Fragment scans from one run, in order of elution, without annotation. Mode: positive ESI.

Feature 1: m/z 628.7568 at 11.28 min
peak_mz,rel. int.
389.2494,4
438.2921,4
447.2915,5
625.3794,10
626.4144,5
628.7568,100

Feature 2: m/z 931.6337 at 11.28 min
peak_mz,rel. int.
475.2886,4
649.4073,3
931.6332,100

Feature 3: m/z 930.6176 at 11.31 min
peak_mz,rel. int.
87.0429,2
157.1037,2
186.1287,2
200.1241,2
417.2441,2
475.2852,5
476.2953,2
533.3293,4
591.3799,2
649.4058,2
765.4882,2
767.4967,2
823.5555,3
908.1188,2
928.1342,2
928.6348,4
930.6182,100

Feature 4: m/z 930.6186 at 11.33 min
peak_mz,rel. int.
87.0446,4
206.1404,1
229.1443,2
417.2493,2
418.2526,1
533.3340,2
591.3714,2
649.4137,2
650.4161,1
707.4536,2
765.5035,2
823.5322,1
907.6273,2
908.1193,1
928.1353,3
928.6329,2
930.6182,100

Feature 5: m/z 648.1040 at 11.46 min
peak_mz,rel. int.
337.1051,15
648.1033,100

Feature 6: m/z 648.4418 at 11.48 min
peak_mz,rel. int.
337.1033,17
447.2915,3
467.3040,2
510.3261,3
648.4407,100

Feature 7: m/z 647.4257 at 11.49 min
peak_mz,rel. int.
337.1038,15
452.2836,5
505.3435,4
632.4209,12
647.4214,100

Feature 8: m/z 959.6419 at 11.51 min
peak_mz,rel. int.
117.0905,3
157.1194,3
258.1677,2
475.2849,2
649.4146,4
707.4521,5
737.4733,2
765.4893,2
795.5532,2
873.0867,2
957.1638,2
959.6387,100

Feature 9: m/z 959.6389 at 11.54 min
peak_mz,rel. int.
157.1198,2
475.2823,2
533.3303,2
649.4147,2
957.1716,3
957.6669,3
959.6384,100

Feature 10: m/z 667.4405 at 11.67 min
peak_mz,rel. int.
467.3153,4
667.4439,100

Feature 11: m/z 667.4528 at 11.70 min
peak_mz,rel. int.
311.2925,3
394.2470,3
438.2838,4
651.4316,5
651.7737,8
652.1050,4
667.4450,100

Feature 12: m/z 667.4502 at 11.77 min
peak_mz,rel. int.
394.7419,2
409.2771,2
496.3239,1
649.4094,1
651.4417,3
651.7761,4
652.4443,1
667.4501,100

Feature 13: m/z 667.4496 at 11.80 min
peak_mz,rel. int.
438.7999,2
467.8132,2
505.3408,2
667.4506,100

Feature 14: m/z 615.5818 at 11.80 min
peak_mz,rel. int.
612.3940,2
615.5801,100

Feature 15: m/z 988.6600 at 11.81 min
peak_mz,rel. int.
986.6929,7
988.6601,100

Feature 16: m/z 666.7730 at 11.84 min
peak_mz,rel. int.
383.1408,8
439.2029,46
440.2042,13
495.2672,100
496.2683,44
497.2735,8
551.3280,62
552.3354,49
553.3420,9
554.3694,8
607.3919,34
608.3967,39
609.4002,9
651.4412,8
663.4759,11
664.4591,20
666.7714,86

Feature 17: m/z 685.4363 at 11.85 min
peak_mz,rel. int.
685.4366,100

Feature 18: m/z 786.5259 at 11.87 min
peak_mz,rel. int.
123.0927,7
124.0873,100
125.0842,28
551.3347,7
607.3919,18
663.4571,14
664.4631,9
783.5286,5
786.5203,15

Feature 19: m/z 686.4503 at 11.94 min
peak_mz,rel. int.
510.3285,3
559.5128,2
670.7938,4
671.4551,3
683.4363,4
686.4489,100

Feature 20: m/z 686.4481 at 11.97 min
peak_mz,rel. int.
481.3061,3
559.5192,5
560.5192,2
670.7741,6
671.1110,3
671.4521,2
671.7823,2
683.4308,2
686.4499,100

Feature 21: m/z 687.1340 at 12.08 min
peak_mz,rel. int.
380.2495,3
447.2856,3
655.4428,2
685.4360,28
687.1364,100

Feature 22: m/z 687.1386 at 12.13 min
peak_mz,rel. int.
409.2671,3
679.4625,3
685.4341,26
687.1343,100

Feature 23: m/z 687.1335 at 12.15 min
peak_mz,rel. int.
671.1039,3
685.4362,25
687.1348,100

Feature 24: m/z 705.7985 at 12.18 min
peak_mz,rel. int.
423.2682,6
686.8018,9
687.1249,4
687.4698,5
690.1382,6
705.7983,100

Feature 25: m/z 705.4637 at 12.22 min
peak_mz,rel. int.
423.2685,6
533.3247,5
687.1464,4
690.1224,5
705.4611,100

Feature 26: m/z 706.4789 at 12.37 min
peak_mz,rel. int.
423.2590,4
706.4809,100

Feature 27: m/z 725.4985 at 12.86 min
peak_mz,rel. int.
148.9978,73
167.0070,11
575.5088,11
597.4897,19
598.4893,11
599.4998,7
601.5230,6
685.4366,13
686.4418,11
723.4343,6
723.4887,30
723.5943,7
725.4977,100

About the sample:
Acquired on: maXis
Study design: Global FoodOmics survey of metabolites in many fruits and vegetables, extracted with ethanol. Each run is a different food item, with no experimental treatment groups, plus blanks and a standard mix.
Sample: method: C18 RP-UHPLC, positive mode, maXis Impact; run type: blank
Project: GFOP - Food - Plate12 fruit vegetable
Tags: Global FoodOmics, food, fruit, vegetable, GFOP, metabolome
